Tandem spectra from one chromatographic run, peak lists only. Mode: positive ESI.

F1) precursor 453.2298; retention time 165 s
No.               m/z               intensidad (%)
-----------------------------------------------------
1                 140.068           1
2                 413.265           2
3                 435.220           69
4                 436.223           9
5                 453.230           100

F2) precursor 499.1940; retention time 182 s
No.               m/z               intensidad (%)
-----------------------------------------------------
1                 153.018           1
2                 185.042           2
3                 336.133           1
4                 337.141           1
5                 499.189           100

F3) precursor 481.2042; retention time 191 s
No.               m/z               intensidad (%)
-----------------------------------------------------
1                 137.060           1
2                 181.049           3
3                 182.052           1
4                 184.073           1
5                 481.203           100

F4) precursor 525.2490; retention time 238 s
No.               m/z               intensidad (%)
-----------------------------------------------------
1                 87.044            1
2                 89.060            3
3                 133.086           1
4                 177.112           1
5                 525.247           100

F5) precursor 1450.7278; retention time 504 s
No.               m/z               intensidad (%)
-----------------------------------------------------
1                 1449.727          73
2                 1450.726          100

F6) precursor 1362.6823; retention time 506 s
No.               m/z               intensidad (%)
-----------------------------------------------------
1                 1361.679          67
2                 1362.678          100

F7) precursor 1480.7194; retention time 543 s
No.               m/z               intensidad (%)
-----------------------------------------------------
1                 133.086           1
2                 1480.720          100

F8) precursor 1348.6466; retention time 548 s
No.               m/z               intensidad (%)
-----------------------------------------------------
1                 119.052           1
2                 133.086           1
3                 1348.645          100

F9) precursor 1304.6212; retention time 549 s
No.               m/z               intensidad (%)
-----------------------------------------------------
1                 119.052           1
2                 133.086           1
3                 147.047           1
4                 163.078           1
5                 1304.618          100

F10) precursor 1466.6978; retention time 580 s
No.               m/z               intensidad (%)
-----------------------------------------------------
1                 119.052           1
2                 133.086           1
3                 147.047           1
4                 1466.686          100

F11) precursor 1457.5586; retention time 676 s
No.               m/z               intensidad (%)
-----------------------------------------------------
1                 133.086           1
2                 1457.557          100

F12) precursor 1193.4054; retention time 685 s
No.               m/z               intensidad (%)
-----------------------------------------------------
1                 89.060            1
2                 116.053           1
3                 119.052           1
4                 133.086           1
5                 147.047           1
6                 1193.402          100

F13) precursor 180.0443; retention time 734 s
No.               m/z               intensidad (%)
-----------------------------------------------------
1                 56.965            100
2                 70.942            4
3                 72.937            10
4                 97.991            50
5                 98.961            6
6                 111.968           28
7                 113.964           46
8                 116.002           28
9                 116.972           93
10                129.979           13
11                131.974           25
12                139.018           12
13                139.964           9
14                139.988           76
15                148.962           5
16                152.995           7
17                154.990           14
18                157.974           11

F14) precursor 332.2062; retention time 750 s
No.               m/z               intensidad (%)
-----------------------------------------------------
1                 105.033           8
2                 149.059           100
3                 150.063           6
4                 219.875           5
5                 228.873           10
6                 236.878           5
7                 246.884           10
8                 253.880           19
9                 254.888           5
10                264.872           14
11                267.874           7
12                268.868           16
13                281.874           6
14                282.883           12
15                285.883           6
16                286.880           14
17                308.898           10
18                309.867           8

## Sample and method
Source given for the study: built environment
Instrument: Q Exactive
Extract: 50% ethanol
Surface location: building_door_handle
Material: metal surface swab
Method: C18 positive ESI Q Exactive Plus
Setting: research building
Project: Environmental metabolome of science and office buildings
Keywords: built environment
Repository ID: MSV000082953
